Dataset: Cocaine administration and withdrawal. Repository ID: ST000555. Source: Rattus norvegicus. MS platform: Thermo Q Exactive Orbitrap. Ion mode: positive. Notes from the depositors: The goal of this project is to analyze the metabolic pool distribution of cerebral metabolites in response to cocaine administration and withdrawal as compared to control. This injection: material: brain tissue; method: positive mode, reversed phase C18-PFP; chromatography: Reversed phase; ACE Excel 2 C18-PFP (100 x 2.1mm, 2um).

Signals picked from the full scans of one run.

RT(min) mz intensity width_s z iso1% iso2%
6.03 172.9 1.3e6 4 - - -
6.03 206.7 8.9e5 3 - - -
6.03 326.7 5.8e5 4 - - -
6.03 330.7 5.6e5 4 1 24 -
6.03 328.7 5.6e5 4 1 34 -
6.03 177.0 4.4e5 4 - - -
6.03 160.9 3.8e5 2 - - -
6.03 208.7 3.7e5 4 1 11 -
6.03 282.7 3.3e5 5 - - -
6.03 207.9 2.7e5 3 - - -
6.03 332.7 2.6e5 4 1 34 -
6.03 288.6 1.8e5 4 - - -
6.03 176.1 1.7e5 4 - - -
6.04 174.9 7.1e5 4 - - -
6.04 330.0 2.3e5 4 - - -
6.04 256.8 2.1e5 3 1 11 18
6.08 608.3 1.8e5 15 - - -
6.10 338.2 2.0e5 2 - - -
6.16 338.4 5.1e5 2 1 25 6
6.16 675.2 1.7e5 2 1 39 -
6.22 186.8 3.6e5 9 - - -
6.26 153.1 1.9e5 4 - - -
6.27 181.0 6.8e5 6 - - -
6.27 206.7 2.1e5 3 - - -
6.27 212.8 1.6e5 7 1 14 13
6.28 139.1 3.4e5 4 1 7 -
6.28 198.0 1.8e5 7 - - -
6.28 96.8 1.3e6 13 - - -
6.28 196.8 5.9e5 8 - - -
6.28 125.1 2.3e5 6 1 8 -
6.29 165.0 5.6e5 7 1 14 21
6.30 182.0 4.2e5 4 1 15 10
6.30 180.3 2.4e5 8 - - -
6.30 164.2 1.6e5 14 - - -
6.31 195.2 3.1e5 9 - - -
6.33 195.8 1.8e6 11 - - -
6.34 96.1 2.1e5 4 - - -
6.38 90.7 1.9e5 2 - - -
6.41 209.8 1.8e5 32 - - -
6.71 91.0 3.8e5 31 - - -
